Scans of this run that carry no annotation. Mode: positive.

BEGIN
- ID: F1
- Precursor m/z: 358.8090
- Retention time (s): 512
     Ion m/z         Int.
=========================
     288.903          346
     229.064          459
     190.913          999
     190.875          612
     150.132          548
     117.961          990
      94.133           89
      94.073          612
END

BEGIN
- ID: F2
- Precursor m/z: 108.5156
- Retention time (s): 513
     Ion m/z         Int.
=========================
     108.515          969
      98.961          549
      98.014          999
END

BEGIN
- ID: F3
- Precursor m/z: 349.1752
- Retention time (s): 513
     Ion m/z         Int.
=========================
     349.178          999
     347.208          150
     310.855          180
     307.252          178
     276.868          232
END

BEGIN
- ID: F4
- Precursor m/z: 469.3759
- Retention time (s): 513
     Ion m/z         Int.
=========================
     450.434          411
     443.225          380
     352.930          558
     325.798          552
     298.275          429
     288.250          435
     270.242          999
     222.052          368
     201.164          509
     190.900          435
END

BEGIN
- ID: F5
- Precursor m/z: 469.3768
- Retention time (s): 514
     Ion m/z         Int.
=========================
     412.311          148
     302.825          174
     288.257          140
     284.807          150
     282.817          289
     271.242          628
     270.243          999
     232.133          205
     227.204          226
     202.995          215
END

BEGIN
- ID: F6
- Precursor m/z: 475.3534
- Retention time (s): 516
     Ion m/z         Int.
=========================
     475.358          999
     473.362          104
     473.306          142
     398.326          117
     391.345          151
     354.998          173
     284.090          153
     247.015          124
     140.066          211
     137.007          166
END

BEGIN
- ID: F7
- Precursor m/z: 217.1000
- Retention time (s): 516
     Ion m/z         Int.
=========================
     217.103          999
     216.124          213
     216.020          178
END

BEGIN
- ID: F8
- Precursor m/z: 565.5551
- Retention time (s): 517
     Ion m/z         Int.
=========================
     563.294          103
     478.927          120
     327.334          460
     311.312          355
     310.311          999
     284.811          148
     283.278          186
     282.276          877
     157.081          136
      83.019          114
END

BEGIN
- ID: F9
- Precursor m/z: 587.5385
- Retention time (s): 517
     Ion m/z         Int.
=========================
     585.465          910
     585.426          758
     566.842          535
     374.759          705
     370.799          598
     364.756          589
     359.235          954
     325.823          553
     261.214          847
     202.131          999
END

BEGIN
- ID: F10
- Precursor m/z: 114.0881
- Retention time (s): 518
     Ion m/z         Int.
=========================
     114.432           46
     114.090          999
     113.117          120
     113.069          224
END

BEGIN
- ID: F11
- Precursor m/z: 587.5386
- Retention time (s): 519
     Ion m/z         Int.
=========================
     585.426          999
     545.659          235
     425.771          382
     422.303          297
     352.799          262
     227.202          245
     224.008          262
     219.177          314
     190.894          375
     117.964          351
END

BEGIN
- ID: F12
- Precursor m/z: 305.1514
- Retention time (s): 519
     Ion m/z         Int.
=========================
     303.142          569
     282.910          507
     281.909          999
     249.855          400
     242.052          138
     233.895          561
     222.859          630
     216.875          861
     203.896          507
     163.908          530
END

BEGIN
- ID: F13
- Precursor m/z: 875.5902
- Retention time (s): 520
     Ion m/z         Int.
=========================
     676.477          805
     676.422          866
     635.394          815
     553.439          999
     399.284          703
     377.040          805
     367.169          826
     306.800          856
     229.197          937
     175.107          866
END

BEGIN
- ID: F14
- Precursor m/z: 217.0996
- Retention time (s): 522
     Ion m/z         Int.
=========================
     217.103          999
     175.101          143
     165.112          118
END

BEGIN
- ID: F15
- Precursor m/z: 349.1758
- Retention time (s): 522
     Ion m/z         Int.
=========================
     347.209          554
     347.156          632
     305.133          577
     196.085          148
     162.905          999
END

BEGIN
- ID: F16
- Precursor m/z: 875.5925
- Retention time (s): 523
     Ion m/z         Int.
=========================
     875.603          999
     836.498           82
     808.926           84
     708.773           61
     542.425           55
     408.757           49
     306.817           50
     291.208           52
     284.262           51
     186.118           57
END

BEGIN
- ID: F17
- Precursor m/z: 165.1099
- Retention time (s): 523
     Ion m/z         Int.
=========================
     165.108          999
     148.111          491
     126.065          179
     124.087          756
     107.060          333
      98.058          376
END

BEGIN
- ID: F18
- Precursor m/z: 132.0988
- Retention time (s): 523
     Ion m/z         Int.
=========================
     132.102          800
     120.024          999
     116.971          463
     107.011          433
     102.024          120
      87.069          247
END

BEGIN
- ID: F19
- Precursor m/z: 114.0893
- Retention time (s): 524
     Ion m/z         Int.
=========================
     114.092          999
     101.067           57
END

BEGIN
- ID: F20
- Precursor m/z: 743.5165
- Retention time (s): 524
     Ion m/z         Int.
=========================
     743.528          999
     727.576           45
     665.390           57
     434.881           39
     276.226           37
     273.252           43
     255.251           46
     211.885           46
     117.094           37
     103.069           38
END

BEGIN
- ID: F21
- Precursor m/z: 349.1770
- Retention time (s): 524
     Ion m/z         Int.
=========================
     347.256          303
     309.182          920
     307.103          999
     291.239          348
     277.956          561
     157.121          830
END

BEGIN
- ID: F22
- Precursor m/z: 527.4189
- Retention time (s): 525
     Ion m/z         Int.
=========================
     527.420          999
     525.404          179
     460.268          152
     414.974          144
     314.309          114
     300.966          127
     208.916          129
     194.053          212
     190.905          447
     184.889          146
END

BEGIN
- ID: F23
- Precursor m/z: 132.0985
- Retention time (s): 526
     Ion m/z         Int.
=========================
     132.100          999
     118.908           56
     109.851           56
      86.095          536
END

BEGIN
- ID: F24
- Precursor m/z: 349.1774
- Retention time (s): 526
     Ion m/z         Int.
=========================
     349.182          999
     321.853          175
     321.759           25
     304.835          114
     274.104           85
     231.049          128
     162.906           82
END

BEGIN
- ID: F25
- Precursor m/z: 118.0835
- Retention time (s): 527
     Ion m/z         Int.
=========================
     118.122          314
     118.083          999
     117.018          243
END

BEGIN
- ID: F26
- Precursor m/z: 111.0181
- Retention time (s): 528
     Ion m/z         Int.
=========================
     100.014          533
      97.010          999
END

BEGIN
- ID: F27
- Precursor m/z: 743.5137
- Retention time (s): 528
     Ion m/z         Int.
=========================
     741.514          586
     673.510          982
     531.689          570
     517.331          578
     346.113          685
     282.138          578
     266.075          776
     259.206          594
     190.913          611
     139.047          999
END

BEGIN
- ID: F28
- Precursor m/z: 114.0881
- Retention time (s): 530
     Ion m/z         Int.
=========================
     114.092          999
     102.007          129
END

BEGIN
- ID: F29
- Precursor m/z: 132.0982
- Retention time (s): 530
     Ion m/z         Int.
=========================
     132.101          999
     116.971          354
     115.964          432
     112.016          324
     111.019          734
      86.097          622
END

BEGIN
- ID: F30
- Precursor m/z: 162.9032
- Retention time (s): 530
     Ion m/z         Int.
=========================
     117.956          733
      96.066          999
END

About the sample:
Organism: Homo sapiens
Instrument: maXis
Extract: ethanol-water 1:1
Material: facial skin swab
Method: C18 reverse phase, ESI positive, maXis
Clinical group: healthy
Title: Shiseido skin samples
Repository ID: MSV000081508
